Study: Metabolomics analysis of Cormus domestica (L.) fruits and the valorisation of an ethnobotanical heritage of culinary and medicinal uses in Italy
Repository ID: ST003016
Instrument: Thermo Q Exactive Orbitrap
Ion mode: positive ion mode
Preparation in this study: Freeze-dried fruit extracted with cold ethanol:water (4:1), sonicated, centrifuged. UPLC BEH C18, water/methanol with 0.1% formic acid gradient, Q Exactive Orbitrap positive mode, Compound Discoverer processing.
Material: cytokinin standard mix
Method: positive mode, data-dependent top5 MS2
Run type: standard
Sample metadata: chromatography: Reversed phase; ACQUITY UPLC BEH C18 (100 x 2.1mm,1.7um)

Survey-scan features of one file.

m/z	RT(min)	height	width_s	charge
289.9878	13.30	2.7e5	9	-
239.1614	13.30	2.5e5	5	-
206.9872	13.30	2.4e5	9	-
130.0554	13.30	2.2e5	9	-
186.0452	13.30	1.8e5	19	-
150.9513	13.32	1.4e6	14	-
159.9616	13.32	9.8e5	24	-
120.9945	13.32	6.5e5	17	-
115.0387	13.32	6.5e5	6	-
107.0282	13.32	5.9e5	19	-
255.8949	13.32	3.0e5	11	-
130.9794	13.32	2.8e5	10	-
254.9073	13.32	2.7e5	7	-
113.9766	13.32	2.2e5	10	-
303.9217	13.32	1.8e5	5	-
102.0090	13.32	1.7e5	8	-
182.0233	13.33	1.4e6	14	-
88.9682	13.33	9.3e5	28	-
86.9526	13.33	7.9e5	34	-
204.1416	13.33	2.8e5	25	-
285.2423	13.33	2.7e5	9	-
262.9849	13.33	2.6e5	31	-
160.9823	13.33	2.3e5	6	-
313.2735	13.33	2.1e5	6	-
113.9798	13.34	2.0e5	8	-
149.9972	13.36	1.4e6	16	-
302.9222	13.36	5.4e5	10	-
278.8883	13.36	2.5e5	7	-
124.9532	13.36	2.4e5	9	-
80.9394	13.36	2.1e5	41	-
160.9898	13.37	1.2e6	14	-
284.9998	13.37	6.4e5	20	-
282.9974	13.37	4.2e5	19	-
173.9613	13.37	3.9e5	23	-
279.9480	13.37	3.2e5	11	-
126.0421	13.37	2.8e5	19	-
87.9603	13.37	2.6e5	24	-
240.8853	13.37	2.5e5	10	-
288.9062	13.37	2.5e5	13	-
168.0078	13.38	7.8e5	20	-
151.0114	13.38	3.3e5	10	-
283.9991	13.38	3.2e5	21	-
163.9835	13.38	1.5e5	4	-
295.9273	13.40	2.7e5	13	-
181.0018	13.40	2.2e5	39	-
115.0388	13.41	8.8e5	6	-
164.9771	13.41	7.8e5	32	-
174.9881	13.41	4.1e5	19	-
280.9114	13.41	2.6e5	16	-
165.9807	13.41	2.5e5	39	-
128.9636	13.41	2.3e5	12	-
169.9902	13.41	2.1e5	21	-
117.9710	13.42	3.1e5	31	-
163.9693	13.44	1.9e5	26	-
194.0074	13.45	6.1e5	19	-
177.9923	13.45	4.0e5	27	-
272.9171	13.45	4.0e5	16	-
191.9718	13.46	1.5e6	44	1
119.9867	13.46	1.0e6	19	-
178.9635	13.46	7.5e5	53	-
251.9728	13.46	5.2e5	63	-
281.9111	13.46	2.3e5	20	-
294.9199	13.46	2.0e5	16	-
197.0063	13.48	3.1e5	18	-
201.0235	13.48	2.1e5	21	-
107.9715	13.48	1.8e5	30	-
256.9447	13.48	1.7e5	9	-
154.0496	13.48	1.6e5	85	-
97.0395	13.48	1.4e5	7	-
239.1487	13.48	1.3e5	11	-
122.9293	13.49	1.9e5	45	-
279.9115	13.49	1.6e5	14	-
163.0752	13.49	1.5e5	18	-
148.0967	13.50	1.7e5	13	-
106.0861	13.50	1.5e5	9	-
173.0360	13.52	1.5e5	13	-
179.9917	13.53	2.3e5	54	-
269.2474	13.56	8.6e5	57	-
279.9875	13.56	2.5e5	63	-
241.9538	13.56	2.3e5	45	-
188.0078	13.56	2.1e5	39	-
261.9769	13.56	1.5e5	39	-
174.0760	13.56	1.5e5	16	-
171.1017	13.56	1.3e5	9	-
145.9662	13.57	2.1e5	52	-
184.9887	13.59	9.2e5	38	-
133.9659	13.59	4.0e5	37	-
168.9619	13.59	2.0e5	89	-
102.9476	13.60	2.2e5	34	-
158.9978	13.60	2.0e5	48	-
151.9691	13.60	1.9e5	21	-
177.0756	13.61	1.4e5	10	-
270.2506	13.66	1.5e5	14	-
297.0823	13.66	1.4e5	7	-
224.1279	13.68	1.4e5	5	-
140.0705	13.71	1.2e5	3	-
125.0708	13.72	1.5e5	30	-
144.1382	13.72	1.3e5	5	-
220.0603	13.74	1.5e5	10	-
161.9727	13.75	3.6e5	45	-
